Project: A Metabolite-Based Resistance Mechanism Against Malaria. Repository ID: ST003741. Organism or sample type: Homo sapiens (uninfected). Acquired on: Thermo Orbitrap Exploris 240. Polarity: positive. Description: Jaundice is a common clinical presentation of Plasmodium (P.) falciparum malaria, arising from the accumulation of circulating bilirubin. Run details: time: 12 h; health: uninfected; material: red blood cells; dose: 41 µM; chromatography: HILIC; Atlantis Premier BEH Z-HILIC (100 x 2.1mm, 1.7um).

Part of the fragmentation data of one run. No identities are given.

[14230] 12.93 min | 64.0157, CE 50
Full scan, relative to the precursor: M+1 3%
40.9348,88
41.0111,77
41.9831,81
42.2314,92
42.4909,92
43.1446,87
44.1977,100
44.6020,94
45.0160,96
45.9174,90
46.2076,94
46.7101,100
47.1427,92
52.9234,80
54.3002,90
56.8603,87
57.4816,87
60.1623,90
61.1616,91
62.0146,98
62.4207,90

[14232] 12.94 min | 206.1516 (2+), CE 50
58.0651,33
84.0810,39
191.4052,30
204.5684,25
206.1516,100
225.8642,25
260.3609,28

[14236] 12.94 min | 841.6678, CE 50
415.4836,75
420.7669,79
423.2664,66
429.6443,80
432.2691,77
434.4326,79
451.3846,92
463.9500,76
478.0090,79
520.2670,70
541.5373,77
555.0586,87
600.6290,78
622.5632,80
628.7607,76
747.1381,98
834.2858,100

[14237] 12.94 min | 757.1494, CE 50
404.9184,86
427.6368,77
444.5323,78
468.7448,82
511.8437,78
530.2338,86
546.3990,89
595.2402,100
630.0689,68
665.4387,85
709.0686,88
722.1385,73
741.9194,74

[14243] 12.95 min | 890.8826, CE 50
654.3499,100
876.7286,90

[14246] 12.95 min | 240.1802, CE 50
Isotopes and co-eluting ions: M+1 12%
58.1728,100
79.4765,83
105.4361,94
166.8587,92
180.6139,90
202.3426,82

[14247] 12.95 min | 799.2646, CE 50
84.0805,61
86.0962,60
110.0713,100
120.0810,52
129.1016,34
186.8754,25
239.8778,27
276.8156,25

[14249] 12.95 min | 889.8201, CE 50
110.0712,100
129.1018,57
191.0107,41
229.0013,43
272.2472,45
435.7455,41
457.0199,43

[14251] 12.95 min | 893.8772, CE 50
110.0716,100
129.1026,33
141.1030,23
218.0266,22
471.3323,25
866.7654,22

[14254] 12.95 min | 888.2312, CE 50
101.8805,92
110.0709,89
190.9912,100
374.7599,94

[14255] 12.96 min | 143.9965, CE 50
59.8925,34
72.0809,100
84.0438,44
96.0447,47
98.0601,39

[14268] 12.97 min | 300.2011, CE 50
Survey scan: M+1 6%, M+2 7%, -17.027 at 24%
59.4989,87
62.5621,100
63.6879,82
85.8140,96
132.0612,100

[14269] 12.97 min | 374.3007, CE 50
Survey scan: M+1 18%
109.5757,100
144.0628,93

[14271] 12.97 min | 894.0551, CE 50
110.0712,100
125.3433,22
129.1020,39

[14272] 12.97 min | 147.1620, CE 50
47.9650,10
59.0682,10
72.0807,72
73.0785,16
73.0839,100
113.1154,30
123.9639,17
130.1427,13

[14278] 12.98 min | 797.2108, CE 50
413.9122,100

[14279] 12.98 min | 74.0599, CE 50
46.0650,100
74.0602,8

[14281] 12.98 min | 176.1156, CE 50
60.0556,52
61.0589,8
68.9168,5
70.0650,87
71.0683,100
84.9958,5
104.8506,6
116.0698,7
117.0746,25
131.1012,12
159.0957,9

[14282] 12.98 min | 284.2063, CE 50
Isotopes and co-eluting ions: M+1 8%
58.3519,94
114.5751,100
119.7610,82
126.9928,89
171.5727,83
238.8494,81
246.3472,89

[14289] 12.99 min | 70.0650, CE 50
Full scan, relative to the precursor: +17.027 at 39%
69.1191,13
70.0650,100

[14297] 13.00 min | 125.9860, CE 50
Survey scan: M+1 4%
80.0492,16
84.9595,18
108.0443,100

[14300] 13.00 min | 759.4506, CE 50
84.0807,100
110.0719,44
186.1870,42
278.8550,45
757.7138,47

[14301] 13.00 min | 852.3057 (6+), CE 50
361.4415,61
377.2473,64
420.3551,60
439.7520,65
476.0287,76
490.3560,63
527.3243,71
527.4244,75
585.5782,72
629.9849,61
636.9926,77
659.9029,61
668.8400,75
686.6978,63
711.6237,74
810.4492,66
819.7310,61
822.2451,73
831.9510,66
854.6459,60
858.1879,66
994.7474,61
1031.1215,63
1141.1814,65
1258.8644,70
1283.6693,69
1284.2195,95
1389.2238,100
1715.7770,60
1830.6040,69
1872.7981,89
2078.1501,66
2533.5879,75
3014.5146,69
4631.4517,86
4880.6777,92

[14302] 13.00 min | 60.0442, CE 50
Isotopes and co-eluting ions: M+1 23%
42.0338,2
43.0178,38
60.0443,100

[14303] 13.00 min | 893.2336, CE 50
110.0715,100
120.0810,34
129.1023,44
386.4265,34
434.7068,29
523.5638,34
563.3468,31
696.9290,39

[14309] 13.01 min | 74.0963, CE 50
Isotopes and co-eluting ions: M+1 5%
46.0651,11
74.0964,100

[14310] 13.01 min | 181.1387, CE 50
61.0589,35
74.0785,100
117.1041,4
121.0875,21
135.1143,10
164.1131,6
181.1389,30

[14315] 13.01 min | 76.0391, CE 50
40.0663,44
49.5139,50
57.6995,50
58.0411,48
59.3175,57
62.8405,46
76.0393,100

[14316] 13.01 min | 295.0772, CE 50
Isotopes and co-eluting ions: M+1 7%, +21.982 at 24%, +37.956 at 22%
54.5247,75
56.0674,65
75.8985,66
82.6878,70
107.8542,100

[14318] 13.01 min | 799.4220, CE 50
84.0806,84
86.0963,69
110.0713,100
120.0808,31
129.1024,35
144.0745,28
341.0611,29
602.3491,31
706.4418,36

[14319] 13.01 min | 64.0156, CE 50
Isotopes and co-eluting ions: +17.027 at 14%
51.0038,95
61.9076,100

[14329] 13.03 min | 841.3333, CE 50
422.4564,77
441.1867,74
506.6621,71
586.5773,76
590.2249,87
591.6755,81
643.1353,77
686.5213,88
719.3105,71
720.2488,76
722.6841,82
736.9979,73
762.1470,100
772.4287,80

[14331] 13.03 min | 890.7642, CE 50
482.9329,74
649.5502,73
767.4366,100
829.8248,70

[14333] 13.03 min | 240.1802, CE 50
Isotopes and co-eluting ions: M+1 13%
77.8892,100
82.1012,93
146.0805,92
195.1077,87

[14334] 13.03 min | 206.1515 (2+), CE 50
54.4951,19
68.0962,19
70.0653,20
84.0808,29
96.2852,16
152.3379,16
188.8723,18
206.1523,100

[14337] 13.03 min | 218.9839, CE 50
60.6377,92
95.2123,100
206.7778,97

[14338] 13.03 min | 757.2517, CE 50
84.0807,54
86.0962,49
110.0714,100
134.0026,30
244.7404,37
271.2339,37
687.8350,37

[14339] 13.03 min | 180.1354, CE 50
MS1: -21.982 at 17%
61.0589,60
73.0751,100
74.0787,43
180.1355,45

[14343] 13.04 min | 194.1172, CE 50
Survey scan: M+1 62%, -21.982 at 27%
58.0650,32
107.0489,24
135.0441,100
194.1178,53

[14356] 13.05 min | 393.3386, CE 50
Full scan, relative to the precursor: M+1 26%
112.9410,21
113.8700,19
212.0371,25
322.2534,100
